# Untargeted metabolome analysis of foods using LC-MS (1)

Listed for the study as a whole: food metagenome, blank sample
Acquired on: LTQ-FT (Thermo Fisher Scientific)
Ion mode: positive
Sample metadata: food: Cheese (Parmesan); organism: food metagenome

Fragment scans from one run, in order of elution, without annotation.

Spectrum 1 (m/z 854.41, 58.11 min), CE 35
550.51:19 574.67:12 669.85:12 706.85:14 712.91:18 714.82:10 722.59:17 764.09:11 769.25:15 770.35:18 795.28:25 802.19:14 803.02:15 805.27:27 809.79:27 810.55:100 811.54:43 815.56:16 821.87:11 825.99:26 839.62:16 841.25:26

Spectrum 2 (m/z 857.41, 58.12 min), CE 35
382.36:2 470.43:1 545.31:4 613.41:2 614.50:1 644.52:2 660.58:11 714.50:7 742.48:5 757.50:100 758.47:5 760.44:43 761.37:3 839.62:3

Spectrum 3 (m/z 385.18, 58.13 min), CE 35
120.06:10 166.06:94 191.98:21 219.98:100 238.25:2 245.19:2 254.19:5 256.02:2 261.26:3 271.19:3 281.30:5 285.20:2 286.27:12 288.25:2 297.41:2 301.24:3 321.12:2 339.49:5 343.25:3 353.82:4 367.22:33 368.30:2

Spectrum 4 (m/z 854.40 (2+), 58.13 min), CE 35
405.77:12 805.55:15 810.62:47 811.52:26 825.85:14 828.09:17 837.88:14 840.01:25 841.40:15 843.02:16 874.24:18 889.59:17 890.82:17 892.87:13 966.68:13 968.40:26 981.58:14 1003.82:100 1039.84:18 1050.60:15 1069.61:13 1142.30:14

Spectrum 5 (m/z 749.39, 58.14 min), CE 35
217.02:1 244.94:14 263.35:2 314.11:2 360.19:76 372.33:2 389.96:9 394.87:2 415.08:1 431.29:13 461.68:5 487.12:9 591.76:1 595.47:3 606.50:2 634.11:100 644.12:7 658.60:3 717.56:5 731.41:3 732.02:2

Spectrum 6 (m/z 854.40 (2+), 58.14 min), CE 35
770.52:14 810.56:35 811.50:27 835.30:14 837.81:13 840.15:17 841.95:15 843.94:14 866.46:12 910.13:16 927.80:10 945.35:13 966.74:11 968.70:19 984.93:20 997.60:13 1000.55:12 1001.45:11 1003.93:100 1013.62:12 1161.27:13 1479.34:17

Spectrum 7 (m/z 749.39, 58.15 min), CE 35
249.84:7 316.06:35 360.26:6 390.42:8 590.48:24 602.73:32 605.50:68 618.56:11 621.29:65 638.83:100 641.05:77 662.89:25 668.20:10 672.54:36 683.20:73 705.20:14 715.64:20 727.87:59 732.30:22

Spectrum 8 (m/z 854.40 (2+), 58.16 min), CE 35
405.61:13 643.65:16 766.82:12 810.55:31 811.56:19 828.07:19 830.16:23 840.18:17 842.91:20 844.75:14 874.22:28 934.45:14 959.98:20 965.51:12 982.14:16 985.03:23 994.48:15 1003.99:100 1073.56:16 1152.54:13 1161.46:15 1479.47:66

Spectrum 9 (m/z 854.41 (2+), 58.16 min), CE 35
713.22:9 713.95:9 785.42:9 786.36:13 808.61:9 810.55:20 811.53:10 830.13:11 830.85:9 843.09:16 870.44:9 900.26:9 934.18:10 943.12:10 962.97:20 968.14:10 981.51:10 984.83:22 994.01:21 1000.33:9 1000.98:36 1003.81:100

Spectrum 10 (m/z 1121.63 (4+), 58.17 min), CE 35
1841.95:3 1843.48:3 1892.79:11 1897.77:21 1899.17:14 1927.67:3 1938.25:7 1941.59:57 1955.60:8 1958.07:4 1958.78:7 1961.72:6 1962.78:4 1964.76:7 1972.38:100 1974.33:20 1978.77:3 1985.88:5 1991.96:17 1994.95:27 1998.23:25 1999.69:33

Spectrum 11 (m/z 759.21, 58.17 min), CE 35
643.94:47 662.91:40 667.92:43 697.33:44 724.26:53 726.30:100 734.53:67 736.46:69 748.11:59

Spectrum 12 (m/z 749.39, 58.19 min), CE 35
216.98:9 245.00:49 340.07:7 360.26:36 390.26:11 452.84:40 476.40:15 602.40:13 606.37:5 622.28:29 632.99:8 634.30:24 645.14:8 664.49:12 687.40:17 703.40:14 708.30:47 723.92:100 724.94:78 727.18:4 738.99:58

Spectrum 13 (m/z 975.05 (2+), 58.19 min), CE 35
882.09:25 909.49:29 910.55:53 953.02:16 954.88:13 1003.36:35 1039.68:84 1041.85:17 1070.78:14 1072.80:18 1138.54:17 1239.32:19 1841.67:49 1845.85:53 1880.36:15 1907.59:100 1908.92:22 1913.02:13 1917.63:39 1933.04:13 1941.26:47 1944.23:18

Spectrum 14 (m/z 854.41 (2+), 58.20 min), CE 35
406.34:36 797.82:27 803.25:32 810.63:100 811.68:64 827.53:40 830.35:31 837.54:28 841.98:47 874.44:45 890.47:57 891.31:28 892.85:37 942.21:28 965.97:41 982.49:43 994.21:46 997.87:36 1000.94:61 1003.65:95 1004.26:52 1479.48:94

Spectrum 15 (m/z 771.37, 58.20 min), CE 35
382.30:4 453.45:5 473.45:6 474.37:2 527.29:6 552.46:2 628.42:16 629.56:2 656.39:6 674.41:100 675.43:11 699.47:3 709.42:2 727.58:2 752.82:1 753.62:1

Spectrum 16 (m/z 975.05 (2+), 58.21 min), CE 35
910.09:5 953.87:4 963.78:4 1099.58:4 1110.43:7 1171.23:9 1188.87:6 1810.43:8 1831.58:6 1872.76:14 1883.68:8 1890.98:26 1893.34:14 1907.49:5 1913.42:10 1916.60:7 1923.49:8 1925.10:100 1935.68:23 1945.43:6 1947.63:4 1949.68:90

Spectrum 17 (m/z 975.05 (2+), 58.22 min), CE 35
811.49:15 892.33:10 899.44:11 900.59:15 909.00:20 910.39:80 1003.65:10 1039.56:67 1070.23:14 1115.89:9 1138.74:8 1166.49:12 1204.17:12 1873.59:22 1892.70:10 1896.43:39 1908.25:20 1911.75:31 1912.62:100 1926.92:33 1928.27:10 1950.33:8

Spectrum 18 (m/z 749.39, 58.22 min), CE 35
244.98:10 360.06:64 361.18:51 390.33:12 391.24:23 432.33:21 488.07:24 495.82:8 529.21:15 531.35:13 594.39:15 607.00:17 634.32:23 635.12:100 705.60:24 721.65:17 731.19:50 733.17:34 735.05:12 736.72:31 738.61:8 741.88:10

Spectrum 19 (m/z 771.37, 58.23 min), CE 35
382.26:3 384.27:1 453.34:3 473.44:3 474.49:1 527.30:6 552.53:2 612.33:1 628.49:18 629.51:2 656.43:5 674.43:100 675.44:11 699.64:1 709.47:3 727.50:3 747.43:1 753.55:1

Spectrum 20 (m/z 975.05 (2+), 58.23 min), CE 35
846.60:12 909.80:17 949.53:26 960.37:55 1019.55:12 1031.48:15 1059.92:13 1080.03:25 1238.99:16 1729.64:20 1824.80:18 1857.31:15 1893.05:11 1896.12:18 1896.94:41 1899.17:30 1917.67:20 1924.47:14 1933.50:100 1942.70:83 1944.74:13 1947.96:53

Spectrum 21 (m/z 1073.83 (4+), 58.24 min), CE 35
1861.09:15 1898.95:16 1930.81:29 1932.61:12 1951.72:39 1953.09:25 1956.52:36 1957.58:21 1960.81:14 1961.93:21 1964.37:90 1970.70:27 1975.95:13 1982.67:55 1983.83:99 1984.68:11 1985.49:15 1989.05:48 1992.24:100 1994.80:18 1996.69:13 1997.54:23

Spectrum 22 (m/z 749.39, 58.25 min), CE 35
360.48:10 391.16:7 431.42:25 455.28:44 480.01:21 482.34:18 524.41:41 548.46:19 556.56:30 624.65:29 635.40:6 653.06:26 674.37:11 686.08:5 718.85:23 719.90:14 722.45:71 738.47:100 749.63:18

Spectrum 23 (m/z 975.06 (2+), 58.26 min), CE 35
783.58:26 845.45:26 935.97:44 942.05:26 1006.66:42 1019.05:45 1039.69:25 1064.38:44 1068.07:28 1133.42:46 1817.80:32 1837.09:27 1862.53:27 1876.14:48 1885.13:65 1887.48:53 1904.67:100 1914.19:27 1918.21:94 1921.30:64 1926.51:55 1938.19:49

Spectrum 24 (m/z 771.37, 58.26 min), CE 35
381.76:1 382.37:4 384.33:2 412.12:2 453.44:4 473.48:3 527.45:7 628.39:16 629.62:2 656.39:3 674.43:100 675.43:13 699.54:2 709.71:1 727.50:4 753.54:1

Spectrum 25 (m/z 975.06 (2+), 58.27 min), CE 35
810.77:15 811.40:20 908.67:17 909.41:19 910.47:100 918.74:10 930.07:10 940.22:11 957.34:12 1039.61:74 1040.54:11 1072.97:12 1088.13:9 1096.44:28 1103.11:10 1115.70:15 1137.57:12 1138.72:21 1316.27:12 1492.54:17 1865.02:16 1931.36:14

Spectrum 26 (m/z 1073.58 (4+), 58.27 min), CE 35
1020.43:5 1285.58:5 1881.25:9 1889.76:7 1893.05:6 1895.37:17 1919.22:15 1924.87:9 1927.50:18 1937.77:5 1943.75:5 1954.28:14 1961.04:19 1972.75:6 1978.74:17 1981.01:6 1982.87:17 1989.21:8 1994.64:52 1996.41:13 1997.35:100 1998.36:5

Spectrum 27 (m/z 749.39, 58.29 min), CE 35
245.14:15 360.15:80 361.22:54 390.11:39 391.06:6 431.11:12 432.38:25 487.05:7 488.34:21 527.10:7 573.94:6 601.12:9 605.95:9 606.97:17 633.76:16 634.48:17 635.30:100 705.97:7 714.15:7 716.35:17 724.94:14 735.93:13

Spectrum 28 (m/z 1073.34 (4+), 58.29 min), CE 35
990.89:21 1040.03:9 1042.66:15 1203.82:18 1807.40:14 1900.92:13 1901.61:7 1907.55:17 1908.49:14 1920.38:74 1936.57:27 1945.35:39 1948.88:8 1954.50:16 1961.24:38 1962.40:20 1977.82:72 1980.19:8 1989.14:9 1990.21:18 1992.36:100 1993.56:70

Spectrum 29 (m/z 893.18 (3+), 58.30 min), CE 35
854.18:45 878.57:14 941.09:16 1033.04:24 1093.96:16 1256.15:13 1526.52:15 1825.90:16 1872.50:14 1928.62:12 1930.25:19 1932.01:81 1939.43:31 1947.75:25 1959.05:100 1963.53:20 1964.35:50 1973.71:33 1976.24:18 1978.55:34 1979.70:49 1984.90:22

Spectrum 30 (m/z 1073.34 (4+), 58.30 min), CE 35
1769.97:2 1905.91:5 1912.09:22 1917.27:3 1922.77:3 1923.70:5 1935.60:3 1937.51:5 1946.76:12 1953.69:6 1954.82:26 1959.00:3 1966.91:12 1970.47:20 1972.61:8 1975.42:3 1979.20:3 1985.62:3 1988.64:6 1993.30:100 1994.88:8 1997.91:3
